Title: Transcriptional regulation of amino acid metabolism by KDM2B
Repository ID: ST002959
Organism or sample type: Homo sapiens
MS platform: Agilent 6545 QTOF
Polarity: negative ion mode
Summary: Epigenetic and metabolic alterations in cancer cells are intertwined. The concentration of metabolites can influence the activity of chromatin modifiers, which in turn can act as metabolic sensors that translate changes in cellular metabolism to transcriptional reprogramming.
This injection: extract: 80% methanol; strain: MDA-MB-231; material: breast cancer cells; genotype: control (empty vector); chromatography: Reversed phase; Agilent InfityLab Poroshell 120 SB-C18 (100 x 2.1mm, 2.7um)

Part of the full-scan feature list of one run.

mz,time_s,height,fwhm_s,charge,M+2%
192.9885,533,1.1e5,149,-,-
566.3103,533,9.4e4,4,1,-
724.8985,534,4.8e4,4,2,-
721.2974,535,7.7e4,4,1,-
321.0176,535,4.8e4,11,1,-
759.1817,535,3.8e4,5,-,-
188.9969,536,4.3e4,6,-,-
166.0136,536,4.0e4,6,-,-
458.1061,536,1.4e5,5,1,10
374.2126,537,1.9e5,4,1,5
229.1077,538,1.5e5,7,-,-
256.1550,539,6.2e4,4,-,-
257.0054,540,5.1e4,61,-,-
222.0769,540,3.8e4,7,-,-
662.3328,540,5.0e4,4,2,-
642.7848,541,2.6e5,4,2,-
137.0232,541,2.2e5,5,-,-
227.0918,541,1.3e5,2,1,-
479.1970,542,6.6e4,5,1,-
549.2419,542,5.2e4,4,2,-
173.0809,543,9.5e4,9,-,-
99.0073,543,3.6e4,6,-,-
372.1562,543,3.5e4,12,-,-
630.1372,544,1.6e5,4,1,14
315.1447,544,8.4e4,16,-,-
379.0972,544,7.6e4,5,1,-
238.9946,544,3.6e4,30,-,-
144.9907,545,9.8e4,126,-,-
231.0500,545,8.2e4,63,-,-
534.2931,545,5.3e4,4,1,-
697.3443,545,1.0e5,5,2,-
245.1030,546,5.7e4,23,-,-
712.3107,547,1.8e5,4,2,-
235.0407,547,5.0e4,6,-,-
526.7217,547,4.0e4,5,2,-
307.0411,548,3.2e5,93,-,-
573.1167,548,1.9e5,4,1,11
286.9960,548,8.8e4,118,-,-
235.0223,548,4.8e4,10,-,-
560.2335,549,2.4e5,4,2,-
342.2395,549,2.1e5,4,1,-
478.2434,550,8.4e4,5,1,27
173.0447,551,8.1e4,21,-,-
1078.0462,551,7.4e4,4,2,-
231.0867,551,1.0e5,5,-,-
143.0701,552,4.4e4,12,-,-
289.1292,552,5.9e4,6,-,-
934.1470,553,4.8e4,5,1,-
564.2835,553,4.6e4,5,2,-
171.1017,553,3.7e4,15,-,-
239.0924,553,4.2e4,2,1,-
100.0753,554,6.0e4,5,-,-
189.0179,554,5.2e4,56,-,-
934.8165,554,4.4e4,6,-,-
513.1557,554,9.6e4,6,1,-
934.4789,554,6.7e4,5,1,-
173.0809,555,1.5e5,5,-,-
293.0065,555,6.1e4,137,-,-
256.1551,555,5.6e4,6,-,-
259.1184,555,5.2e4,33,-,-
283.0210,555,4.9e4,85,-,-
379.5879,557,1.2e5,4,-,-
779.4330,557,9.3e4,4,1,13
351.0085,557,7.8e4,36,-,-
321.0568,557,5.4e4,3,-,-
601.2994,557,6.3e4,4,1,-
781.1607,557,4.9e4,5,1,24
1116.0541,557,4.6e4,3,2,-
179.0137,557,4.3e4,59,-,-
996.4445,558,5.1e4,4,1,20
247.0005,559,2.0e5,86,-,-
176.9971,559,1.3e5,150,-,-
157.0497,559,4.3e4,89,-,-
313.0119,559,4.1e4,14,-,-
231.0500,559,1.1e5,39,-,-
142.9896,560,4.0e4,5,-,-
179.0342,560,4.7e4,12,-,-
188.9969,562,3.9e4,4,-,-
724.3249,562,4.3e4,4,2,-
206.9881,563,6.6e4,111,-,-
283.0211,563,5.2e4,5,-,-
213.0144,563,2.4e5,3,1,-
513.1558,563,1.2e5,5,1,-
754.8545,563,8.8e4,3,2,-
258.1711,563,7.3e4,4,-,-
273.1250,563,5.0e4,2,-,-
419.0894,563,4.2e4,6,-,-
206.0326,563,3.8e4,104,-,-
345.0858,564,4.7e4,4,-,-
297.1348,564,6.4e4,4,1,-
400.1641,564,4.6e4,4,-,-
521.2611,566,7.3e4,4,1,-
479.1603,566,6.0e4,4,1,-
356.2555,566,4.3e4,4,-,-
276.9918,566,2.9e5,144,-,-
493.2674,566,6.6e4,4,1,-
185.0812,566,4.3e4,25,-,-
194.9877,567,6.9e4,5,-,-
1051.5296,568,1.8e5,4,2,-
186.9976,568,5.3e4,69,-,-
406.1985,568,5.0e4,4,-,-
790.4418,568,3.7e4,4,2,-
315.1446,569,7.2e4,6,1,-
273.1346,569,4.0e4,7,-,-
609.2604,570,2.3e5,4,2,-
200.1285,570,1.5e5,6,-,-
195.0309,570,8.4e4,12,1,-
190.0376,571,3.5e4,6,-,-
209.0033,572,1.3e5,107,-,-
231.1233,572,9.0e4,4,-,-
269.0055,572,5.7e4,197,-,-
343.0893,572,2.7e5,5,1,36
375.1000,572,1.1e5,5,1,-
334.9974,572,6.6e4,115,-,-
412.1878,572,3.8e4,4,-,-
212.9784,573,1.7e5,123,-,-
373.0841,573,1.6e5,5,1,-
659.2234,573,4.3e4,4,1,-
419.0895,573,4.0e4,4,1,-
228.9898,574,1.3e5,104,-,-
387.0782,574,9.4e4,6,-,-
237.0351,574,5.9e4,74,-,-
379.0972,575,1.4e5,6,1,-
513.1557,575,9.4e4,6,1,-
283.0211,575,5.9e4,6,-,-
557.2612,575,4.8e4,4,1,-
317.0063,575,7.1e4,203,-,-
258.1712,575,6.6e4,4,-,-
98.9476,575,3.7e4,16,-,-
331.0226,576,6.2e4,161,-,-
271.1185,577,5.1e4,120,-,-
361.1504,579,6.0e4,5,-,-
317.1239,579,4.3e4,7,-,-
211.0968,580,5.5e4,5,-,-
866.3564,580,5.1e4,5,2,-
438.1343,581,4.5e4,4,1,-
377.0435,581,3.6e4,7,-,-
188.0217,581,3.6e4,11,-,-
243.1235,582,1.6e5,7,1,-
289.0115,582,6.9e4,184,-,-
257.1397,582,6.9e4,9,-,-
513.2496,582,4.2e4,4,1,41
356.2555,583,5.7e4,4,1,-
241.0105,585,2.5e5,217,-,-
891.4646,585,1.0e5,5,2,-
511.1330,585,7.8e4,5,1,-
914.4667,585,3.8e4,5,2,-
641.3304,585,3.8e4,4,2,-
563.7290,586,4.7e4,5,2,-
345.0384,586,3.7e4,41,-,-
408.1243,587,5.8e4,4,-,-
701.3746,587,5.3e4,4,1,11
801.8352,588,3.7e4,5,2,-
256.1551,589,8.3e4,5,-,-
245.1395,589,3.6e4,3,-,-
885.8665,589,5.0e4,4,2,-
210.9990,589,4.8e4,174,-,-
188.0388,590,3.8e4,8,-,-
229.1077,590,5.0e4,18,-,-
190.0375,590,4.8e4,12,-,-
293.0450,591,4.2e4,6,-,-
672.2943,591,5.0e4,7,2,-
359.1352,591,3.5e4,5,-,-
1033.5000,594,3.8e4,4,1,28
231.1233,594,2.9e5,5,-,-
145.0860,594,2.2e5,4,-,-
766.4053,594,6.7e4,6,2,-
213.1126,594,5.8e4,5,1,-
403.1975,594,3.7e4,11,1,-
336.1927,595,6.9e4,4,1,-
432.1807,595,3.9e4,4,-,-
188.9970,596,3.5e4,4,-,-
209.0786,598,1.6e5,4,1,-
125.0958,598,9.6e4,5,-,-
361.1504,598,5.8e4,5,1,-
293.0452,598,4.9e4,4,-,-
257.1030,599,3.6e4,3,-,-
297.0363,600,4.1e4,40,-,-
190.0375,600,4.6e4,8,-,-
379.1428,600,3.8e4,5,-,-
295.0208,600,3.6e4,25,-,-
825.9202,601,1.0e5,4,2,-
319.0020,601,1.2e5,128,-,-
209.0034,601,1.2e5,101,-,-
173.0447,601,8.8e4,114,-,-
371.0594,601,7.0e4,39,-,-
310.0018,601,3.6e4,97,-,-
257.0055,602,3.5e4,5,-,-
245.1394,602,5.0e4,5,-,-
237.0766,603,1.9e5,5,1,-
257.1397,603,7.7e4,5,1,-
321.0570,603,7.2e4,5,-,-
434.0833,603,4.1e4,5,-,-
292.0492,604,7.4e4,434,-,-
466.1659,604,6.9e4,5,1,-
299.0162,604,5.6e4,234,-,-
157.0147,604,4.4e4,3,-,-
421.0374,605,2.3e5,6,1,13
375.0296,605,8.8e4,6,1,-
411.0087,605,8.1e4,7,1,-
269.0419,605,4.9e4,12,1,-
244.1551,605,3.8e4,5,-,-
866.9259,605,3.5e4,5,1,-
349.0132,606,8.6e4,238,-,-
265.0324,606,7.0e4,172,-,-
605.3320,606,4.6e4,4,1,-
189.0180,606,4.4e4,9,-,-
243.0059,606,3.8e4,45,-,-
99.0073,607,4.0e4,17,-,-
203.1281,608,7.5e4,4,-,-
803.8418,608,5.3e4,4,2,-
245.0018,609,1.3e5,92,-,-
279.0074,609,1.8e5,44,-,-
255.0262,609,1.5e5,54,-,-
259.1184,609,5.6e4,7,-,-
298.9959,609,4.6e4,4,-,-
476.0929,610,1.8e5,4,1,8
490.0877,610,1.5e5,4,1,38
287.0323,610,8.4e4,8,-,-
390.2395,610,1.1e5,4,1,-
901.4379,610,7.5e4,3,2,-
335.0139,610,6.9e4,18,-,-
281.0055,611,5.3e4,110,-,-
201.0761,613,5.1e4,4,-,-
479.1672,613,4.9e4,5,1,-
194.0451,614,2.5e5,4,-,-
331.0227,614,5.7e4,7,-,-
461.1666,614,5.6e4,5,1,-
299.1501,615,3.8e4,17,-,-
257.1397,615,1.9e5,7,1,-
301.0116,616,9.4e4,141,-,-
253.0101,617,7.5e4,100,-,-
949.4085,618,5.3e4,4,1,15
245.1031,618,4.7e4,9,-,-
645.1372,619,8.5e4,4,1,15
268.9854,623,9.1e4,36,-,-
286.9961,623,6.8e4,5,-,-
207.0292,624,4.0e4,9,-,-
267.0906,624,1.3e5,5,1,-
1172.5954,625,1.0e5,4,2,-
676.8476,625,4.4e4,4,2,-
454.1117,626,3.1e5,5,1,8
229.1078,626,7.0e4,4,-,-
157.0497,627,3.8e4,4,-,-
245.1032,628,1.9e5,5,1,-
769.4229,629,2.7e5,4,2,-
191.0341,629,7.8e4,10,-,-
222.9992,629,7.7e4,5,-,-
201.1126,630,1.0e5,6,-,-
787.4137,630,7.9e4,5,2,-
419.0164,630,3.9e4,64,1,-
704.3794,631,4.6e4,4,2,-
509.2775,632,3.7e4,4,-,-
375.1655,633,2.0e5,5,1,-
409.0137,633,3.9e4,28,-,-
363.0291,633,6.3e4,164,1,-
207.0039,633,4.4e4,14,-,-
799.3694,634,3.5e4,8,-,-
526.1319,634,1.0e5,5,1,10
377.0437,634,4.0e4,49,-,-
381.0193,635,1.0e5,193,-,-
239.0961,637,3.9e4,6,-,-
102.9553,638,1.4e5,464,-,-
258.1714,638,9.8e4,5,-,-
437.0078,638,4.1e4,80,-,-
321.0176,638,1.0e5,91,1,-
287.0323,638,1.0e5,47,-,-
163.0387,638,3.7e4,10,-,-
271.0010,640,1.2e5,55,-,-
257.1397,640,1.3e5,13,-,-
301.0118,640,9.3e4,9,-,-
677.3442,640,4.9e4,5,2,-
511.1330,641,5.5e4,4,1,-
229.1440,641,1.7e5,6,-,-
680.3177,641,1.1e5,5,2,-
207.0292,644,3.9e4,10,-,-
429.0370,644,3.8e4,8,-,-
475.1828,645,1.1e5,4,1,-
526.1319,645,7.3e4,4,1,-
324.9929,645,6.9e4,24,-,-
285.0167,645,6.1e4,80,-,-
317.0233,645,6.4e4,5,-,-
154.9916,645,4.2e4,153,-,-
447.0114,645,4.0e4,37,-,-
281.0448,645,3.9e4,5,-,-
353.0241,646,7.6e4,35,-,-
199.0970,646,7.6e4,5,-,-
333.0185,646,1.3e5,130,-,-
365.0248,646,9.7e4,60,-,-
735.8665,647,1.2e5,5,2,-
255.0697,648,1.6e5,6,1,-
360.2391,649,8.2e4,6,1,-
760.9209,649,4.0e4,4,2,-
207.0038,650,3.6e4,5,-,-
365.1176,650,2.4e5,4,1,-
377.0437,650,3.6e4,6,-,-
716.3618,651,4.3e4,4,1,-
355.0206,652,3.3e5,184,1,-
339.0084,652,1.5e5,131,-,-
477.0375,652,4.8e4,26,-,-
281.0058,652,4.7e4,4,-,-
229.0534,652,1.2e5,5,-,-
319.0019,652,1.1e5,10,-,-
284.9966,652,6.3e4,5,-,-
238.9946,653,1.9e5,36,-,-
941.4402,653,8.0e4,4,1,17
862.4754,653,6.1e4,4,2,-
377.0248,653,5.0e4,11,-,-
723.4290,654,9.4e4,4,1,8
459.0113,654,4.2e4,38,-,-
296.9976,654,3.6e5,23,-,-
310.9971,656,1.3e5,47,-,-
821.4195,656,6.9e4,5,1,20
259.1550,656,5.9e4,5,-,-
512.0698,656,3.5e4,4,-,-
476.0930,657,2.7e5,5,-,-
254.0305,657,8.0e4,5,-,-
315.0277,657,7.2e4,165,-,-
490.0879,657,6.8e4,5,-,-
376.1342,657,6.5e4,4,-,-
323.0139,657,3.4e5,197,1,-
319.0381,658,1.2e5,12,-,-
300.9916,658,9.3e4,20,-,-
267.0065,658,6.1e4,46,-,-
538.0634,658,3.8e4,5,-,-
246.9810,658,1.7e5,32,-,-
365.0245,658,1.0e5,9,-,-
526.1661,658,9.8e4,5,1,-
423.1243,658,8.1e4,4,1,-
242.9853,658,7.2e4,22,-,-
281.0452,658,4.8e4,7,-,-
171.1018,658,3.9e4,18,-,-
255.0262,659,1.3e5,57,-,-
384.9939,659,6.6e4,83,-,-
399.0094,659,1.1e5,200,-,-
222.9993,659,1.1e5,53,-,-
187.0966,660,4.8e4,14,-,-
224.0710,660,4.2e4,6,-,-
228.9896,660,5.9e4,24,-,-
194.9879,661,1.1e5,257,-,-
224.9945,661,8.0e4,92,1,-
367.0030,662,9.6e4,142,-,-
768.8526,662,8.7e4,4,2,-
292.9865,662,7.0e4,29,-,-
298.9961,662,5.8e4,31,-,-
377.0438,662,4.5e4,8,-,-
259.1185,662,3.7e4,7,-,-
324.9931,665,9.4e4,56,-,-
250.9944,665,7.8e4,83,-,-
384.9936,665,6.8e4,4,-,-
407.0353,665,3.6e4,9,-,-
245.1396,666,2.2e5,4,-,-
287.1402,666,7.8e4,4,1,-
423.1240,666,4.8e4,6,1,-
461.0068,666,3.5e4,8,-,-
288.9916,666,1.0e5,17,-,-
161.0445,667,5.6e4,27,-,-
281.0047,667,4.4e4,12,-,-
200.9973,667,4.1e4,46,-,-
243.1599,667,6.8e4,7,-,-
259.1550,668,7.9e4,5,1,-
207.1019,668,4.3e4,3,-,-
227.1282,669,8.4e4,5,-,-
1154.2107,670,4.4e4,4,-,-
1154.8801,670,6.3e4,4,1,-
1155.2154,670,5.5e4,4,-,-
273.1346,671,1.0e5,5,-,-
1154.5447,671,9.0e4,4,1,-
363.0287,671,6.6e4,11,-,-
451.0229,671,3.5e4,7,-,-
294.9823,672,2.7e5,20,1,-
236.0411,672,8.0e4,61,-,-
345.1556,672,4.4e4,5,1,-
321.0570,673,1.0e5,13,-,-
313.0120,673,7.0e4,129,-,-
281.0452,673,5.2e4,5,-,-
185.0812,673,4.4e4,3,-,-
258.1714,674,1.2e5,5,-,-
186.9978,674,5.7e4,12,-,-
273.0169,675,2.6e5,229,-,-
236.0959,675,1.5e5,5,-,-
207.0040,675,5.1e4,8,-,-
255.1601,675,3.6e4,5,-,-
459.0478,675,4.7e4,23,-,-
395.0348,676,6.5e4,115,-,-
434.9917,676,4.0e4,4,-,-
303.0552,677,1.7e5,5,-,-
697.8723,677,9.7e4,5,2,-
395.0153,677,5.8e4,4,-,-
329.1603,677,3.8e4,10,-,-
267.0772,677,2.1e5,5,1,-
319.0382,677,1.3e5,33,-,-
120.0441,677,1.0e5,5,-,-
377.0247,677,4.8e4,13,-,-
483.0289,677,4.3e4,64,1,-
214.9931,677,3.6e4,17,-,-
299.0127,678,4.7e4,6,-,-
197.0025,678,4.7e4,64,-,-
281.0452,678,4.7e4,7,-,-
459.0112,679,4.4e4,3,-,-
